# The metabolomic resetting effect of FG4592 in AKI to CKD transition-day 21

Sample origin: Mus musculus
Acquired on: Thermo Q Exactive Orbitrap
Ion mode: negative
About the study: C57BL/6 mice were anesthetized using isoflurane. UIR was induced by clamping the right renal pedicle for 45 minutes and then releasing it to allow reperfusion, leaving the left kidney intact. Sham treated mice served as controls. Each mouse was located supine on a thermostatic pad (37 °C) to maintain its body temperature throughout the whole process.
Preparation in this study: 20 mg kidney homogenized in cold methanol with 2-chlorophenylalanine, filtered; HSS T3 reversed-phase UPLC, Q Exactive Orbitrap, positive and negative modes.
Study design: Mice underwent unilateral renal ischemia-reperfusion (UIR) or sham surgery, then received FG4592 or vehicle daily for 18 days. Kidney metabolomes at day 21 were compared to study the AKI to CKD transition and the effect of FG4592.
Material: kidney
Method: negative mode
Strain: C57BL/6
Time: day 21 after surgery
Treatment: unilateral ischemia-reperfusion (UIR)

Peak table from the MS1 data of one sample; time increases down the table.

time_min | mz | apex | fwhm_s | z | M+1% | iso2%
6.87 | 122.023 | 5.4e5 | 101 | - | - | -
6.87 | 161.044 | 4.8e5 | 73 | - | - | -
6.87 | 134.046 | 4.8e5 | 12 | - | - | -
6.87 | 158.081 | 3.9e5 | 6 | - | - | -
6.87 | 115.002 | 9.0e4 | 8 | - | - | -
6.87 | 245.093 | 5.7e4 | 6 | - | - | -
6.87 | 334.841 | 4.5e4 | 5 | - | - | -
6.88 | 116.034 | 2.3e5 | 5 | - | - | -
6.88 | 190.928 | 3.7e4 | 41 | - | - | -
6.88 | 331.003 | 4.8e4 | 4 | - | - | -
6.89 | 415.162 | 1.0e5 | 4 | 1 | 27 | -
6.89 | 200.092 | 9.2e4 | 20 | - | - | -
6.89 | 218.996 | 8.4e4 | 6 | - | - | -
6.90 | 274.167 | 6.8e4 | 9 | - | - | -
6.91 | 118.050 | 2.2e5 | 11 | - | - | -
6.91 | 317.125 | 3.6e4 | 5 | - | - | -
6.92 | 202.017 | 3.9e5 | 4 | 1 | 8 | 4
6.92 | 203.001 | 1.3e5 | 4 | - | - | -
6.92 | 161.071 | 4.4e4 | 4 | - | - | -
6.92 | 156.102 | 4.2e4 | 17 | - | - | -
6.92 | 260.024 | 6.8e4 | 4 | - | - | -
6.93 | 214.108 | 9.9e4 | 5 | - | - | -
6.93 | 699.851 | 6.2e4 | 5 | 2 | 89 | -
6.94 | 230.997 | 1.0e5 | 5 | - | - | -
6.95 | 240.124 | 6.9e4 | 5 | - | - | -
6.96 | 268.029 | 2.0e5 | 4 | 1 | 15 | -
6.97 | 109.003 | 3.1e5 | 8 | - | - | -
6.99 | 144.915 | 4.7e4 | 11 | - | - | -
7.00 | 261.135 | 4.8e4 | 9 | - | - | -
7.00 | 375.120 | 3.6e4 | 7 | - | - | -
7.00 | 514.300 | 3.6e4 | 3 | - | - | -
7.01 | 109.003 | 3.1e5 | 2 | - | - | -
7.01 | 130.050 | 2.3e5 | 41 | - | - | -
7.02 | 313.087 | 5.2e4 | 3 | - | - | -
7.02 | 239.997 | 5.8e4 | 4 | - | - | -
7.03 | 243.044 | 4.0e5 | 4 | 1 | 11 | 5
7.04 | 333.029 | 1.3e5 | 3 | 1 | 12 | -
7.04 | 197.030 | 7.2e4 | 19 | - | - | -
7.04 | 215.128 | 6.6e4 | 27 | - | - | -
7.04 | 365.942 | 4.1e4 | 3 | - | - | -
7.04 | 418.209 | 1.2e5 | 4 | 1 | 18 | -
7.04 | 226.027 | 9.4e4 | 4 | - | - | -
7.04 | 517.953 | 3.6e4 | 3 | - | - | -
7.05 | 112.984 | 5.5e5 | 26 | - | - | -
7.05 | 158.977 | 5.4e5 | 4 | - | - | -
7.05 | 87.007 | 4.4e5 | 18 | - | - | -
7.05 | 267.045 | 5.2e4 | 6 | - | - | -
7.05 | 228.024 | 3.6e4 | 4 | - | - | -
7.05 | 363.167 | 3.5e4 | 11 | - | - | -
7.06 | 446.994 | 6.3e4 | 4 | 1 | 26 | -
7.06 | 210.994 | 5.8e4 | 6 | - | - | -
7.07 | 137.023 | 2.6e5 | 5 | - | - | -
7.07 | 242.140 | 2.4e5 | 5 | 1 | 15 | -
7.07 | 296.980 | 8.0e4 | 5 | - | - | -
7.07 | 279.990 | 4.4e4 | 6 | - | - | -
7.07 | 490.881 | 3.6e4 | 3 | - | - | -
7.08 | 274.924 | 4.8e5 | 4 | - | - | -
7.08 | 484.890 | 4.2e5 | 3 | 1 | 33 | 89
7.08 | 272.927 | 3.5e5 | 4 | - | - | -
7.08 | 276.920 | 2.5e5 | 4 | - | - | -
7.08 | 482.893 | 2.3e5 | 3 | - | - | -
7.08 | 416.193 | 1.7e5 | 4 | 1 | 19 | -
7.08 | 488.884 | 1.6e5 | 3 | - | - | -
7.08 | 119.034 | 1.5e5 | 24 | - | - | -
7.08 | 275.104 | 1.4e5 | 5 | 1 | 26 | -
7.08 | 455.070 | 1.4e5 | 7 | 1 | 23 | -
7.08 | 236.949 | 1.2e5 | 3 | - | - | -
7.08 | 483.894 | 1.2e5 | 3 | - | - | -
7.08 | 228.124 | 1.2e5 | 5 | - | - | -
7.08 | 238.946 | 1.1e5 | 3 | - | - | -
7.08 | 299.945 | 8.6e4 | 4 | - | - | -
7.08 | 301.942 | 8.3e4 | 4 | - | - | -
7.08 | 319.872 | 6.9e4 | 4 | - | - | -
7.08 | 321.869 | 6.7e4 | 4 | - | - | -
7.08 | 481.896 | 5.3e4 | 3 | - | - | -
7.08 | 284.952 | 4.6e4 | 3 | - | - | -
7.08 | 340.923 | 4.6e4 | 4 | - | - | -
7.08 | 278.918 | 4.5e4 | 4 | - | - | -
7.08 | 282.955 | 4.3e4 | 4 | - | - | -
7.08 | 364.868 | 4.3e4 | 3 | - | - | -
7.08 | 418.901 | 4.2e4 | 4 | - | - | -
7.08 | 240.943 | 4.0e4 | 3 | - | - | -
7.08 | 342.920 | 3.9e4 | 4 | - | - | -
7.08 | 365.859 | 3.8e4 | 3 | - | - | -
7.08 | 243.036 | 3.4e4 | 21 | - | - | -
7.08 | 363.862 | 3.4e4 | 3 | - | - | -
7.10 | 420.898 | 3.9e4 | 4 | - | - | -
7.11 | 243.171 | 3.9e4 | 6 | - | - | -
7.13 | 277.123 | 1.3e5 | 7 | - | - | -
7.13 | 303.139 | 9.0e4 | 5 | - | - | -
7.14 | 137.023 | 2.5e5 | 3 | - | - | -
7.14 | 340.119 | 1.6e5 | 6 | - | - | -
7.15 | 134.893 | 8.1e5 | 14 | - | - | -
7.15 | 215.002 | 7.4e5 | 4 | 1 | 8 | 4
7.15 | 158.977 | 5.3e5 | 26 | - | - | -
7.15 | 293.079 | 4.4e5 | 4 | 1 | 12 | -
7.15 | 313.100 | 2.4e5 | 6 | 1 | 12 | 30
7.15 | 266.115 | 9.0e4 | 4 | - | - | -
7.15 | 261.125 | 5.6e4 | 12 | - | - | -
7.16 | 235.953 | 5.1e4 | 23 | - | - | -
7.16 | 305.147 | 3.4e4 | 4 | - | - | -
7.17 | 372.086 | 3.5e4 | 2 | - | - | -
7.18 | 219.123 | 1.6e5 | 7 | 1 | 12 | -
7.18 | 399.105 | 4.7e4 | 3 | - | - | -
7.19 | 109.003 | 3.4e5 | 6 | - | - | -
7.19 | 215.082 | 8.5e4 | 3 | - | - | -
7.19 | 189.112 | 5.6e4 | 8 | - | - | -
7.20 | 326.089 | 1.0e5 | 3 | - | - | -
7.20 | 181.991 | 3.4e4 | 4 | - | - | -
7.22 | 134.046 | 4.8e5 | 14 | - | - | -
7.22 | 365.942 | 3.9e4 | 2 | - | - | -
7.23 | 332.162 | 5.6e5 | 3 | 1 | 19 | -
7.23 | 227.082 | 1.5e5 | 4 | 1 | 14 | -
7.23 | 367.939 | 4.0e4 | 3 | - | - | -
7.23 | 430.209 | 1.7e5 | 4 | 1 | 24 | -
7.23 | 378.168 | 5.0e4 | 3 | - | - | -
7.25 | 156.029 | 5.0e4 | 6 | - | - | -
7.25 | 435.142 | 3.7e4 | 4 | - | - | -
7.26 | 134.893 | 9.0e5 | 11 | - | - | -
7.26 | 137.023 | 2.9e5 | 13 | - | - | -
7.26 | 184.097 | 1.2e5 | 5 | - | - | -
7.27 | 242.140 | 6.5e4 | 6 | - | - | -
7.27 | 350.161 | 3.9e4 | 4 | - | - | -
7.28 | 134.060 | 1.7e5 | 5 | - | - | -
7.28 | 222.081 | 4.9e4 | 5 | - | - | -
7.28 | 433.208 | 4.5e4 | 5 | - | - | -
7.30 | 273.892 | 8.4e4 | 38 | - | - | -
7.30 | 245.013 | 7.7e4 | 4 | - | - | -
7.30 | 259.098 | 4.8e4 | 5 | - | - | -
7.30 | 190.050 | 3.6e4 | 5 | - | - | -
7.30 | 268.885 | 3.3e4 | 6 | - | - | -
7.33 | 293.078 | 2.7e5 | 4 | 1 | 14 | -
7.34 | 153.018 | 4.2e5 | 5 | 1 | 10 | -
7.34 | 677.351 | 6.5e4 | 4 | 2 | 64 | -
7.34 | 263.068 | 6.1e4 | 4 | - | - | -
7.34 | 400.192 | 4.3e4 | 5 | - | - | -
7.34 | 185.962 | 8.8e4 | 209 | - | - | -
7.34 | 171.055 | 6.0e4 | 5 | - | - | -
7.34 | 242.013 | 5.1e4 | 4 | - | - | -
7.35 | 143.070 | 5.4e4 | 19 | - | - | -
7.36 | 289.166 | 4.5e4 | 6 | - | - | -
7.36 | 280.974 | 4.0e4 | 14 | - | - | -
7.36 | 210.077 | 5.5e4 | 5 | - | - | -
7.37 | 87.007 | 4.3e5 | 9 | - | - | -
7.37 | 118.050 | 2.3e5 | 30 | - | - | -
7.37 | 273.128 | 1.2e5 | 3 | - | - | -
7.37 | 408.115 | 5.9e4 | 3 | - | - | -
7.37 | 232.119 | 4.1e4 | 3 | - | - | -
7.38 | 116.927 | 8.2e5 | 33 | - | - | -
7.38 | 227.082 | 1.5e5 | 3 | 1 | 12 | -
7.38 | 391.125 | 1.1e5 | 4 | 1 | 22 | -
7.38 | 381.096 | 7.2e4 | 3 | - | - | -
7.38 | 383.093 | 3.5e4 | 2 | - | - | -
7.39 | 183.092 | 4.9e4 | 3 | - | - | -
7.39 | 416.193 | 3.8e4 | 4 | - | - | -
7.40 | 332.059 | 8.4e5 | 3 | 1 | 11 | 30
7.40 | 359.078 | 3.0e5 | 3 | 1 | 12 | -
7.40 | 296.083 | 2.4e5 | 4 | 1 | 14 | -
7.40 | 134.060 | 1.6e5 | 5 | - | - | -
7.40 | 379.005 | 1.0e5 | 3 | - | - | -
7.40 | 601.159 | 4.7e4 | 2 | - | - | -
7.40 | 284.024 | 4.4e4 | 3 | - | - | -
7.40 | 396.008 | 4.3e4 | 3 | - | - | -
7.40 | 146.081 | 3.3e4 | 5 | - | - | -
7.40 | 178.050 | 2.9e5 | 6 | - | - | -
7.40 | 422.995 | 7.4e4 | 4 | - | - | -
7.40 | 291.182 | 4.6e4 | 6 | - | - | -
7.41 | 261.044 | 1.3e5 | 8 | - | - | -
7.41 | 263.023 | 6.6e4 | 5 | - | - | -
7.41 | 173.045 | 3.9e4 | 91 | - | - | -
7.44 | 149.993 | 4.0e5 | 20 | - | - | -
7.44 | 186.113 | 2.0e5 | 6 | 1 | 9 | -
7.44 | 146.965 | 5.1e4 | 24 | - | - | -
7.44 | 137.023 | 2.9e5 | 9 | - | - | -
7.45 | 213.963 | 7.6e4 | 7 | - | - | -
7.46 | 87.007 | 4.5e5 | 27 | - | - | -
7.46 | 109.003 | 3.8e5 | 14 | - | - | -
7.46 | 151.025 | 3.0e5 | 12 | - | - | -
7.46 | 130.050 | 2.4e5 | 17 | - | - | -
7.46 | 243.077 | 2.0e5 | 4 | 1 | 14 | -
7.46 | 244.997 | 3.9e4 | 18 | - | - | -
7.46 | 373.187 | 3.6e4 | 7 | - | - | -
7.46 | 116.070 | 6.1e5 | 44 | - | - | -
7.46 | 87.018 | 2.7e5 | 2 | - | - | -
7.46 | 234.077 | 8.8e4 | 14 | 1 | 22 | -
7.46 | 266.140 | 7.1e4 | 5 | - | - | -
7.46 | 183.102 | 3.5e4 | 15 | - | - | -
7.49 | 246.902 | 5.2e5 | 5 | - | - | -
7.49 | 254.934 | 4.1e5 | 4 | - | - | -
7.49 | 271.925 | 3.5e5 | 5 | - | - | -
7.49 | 95.000 | 1.6e5 | 4 | - | - | -
7.49 | 290.893 | 7.4e4 | 5 | - | - | -
7.49 | 153.867 | 6.3e4 | 6 | - | - | -
7.49 | 202.054 | 4.5e4 | 5 | - | - | -
7.49 | 204.054 | 4.3e4 | 6 | - | - | -
7.49 | 273.922 | 4.0e4 | 4 | - | - | -
7.49 | 84.950 | 4.0e4 | 13 | - | - | -
7.51 | 410.009 | 7.0e5 | 5 | 1 | 14 | 86
7.51 | 414.003 | 1.9e5 | 5 | - | - | -
7.51 | 240.043 | 7.7e4 | 6 | - | - | -
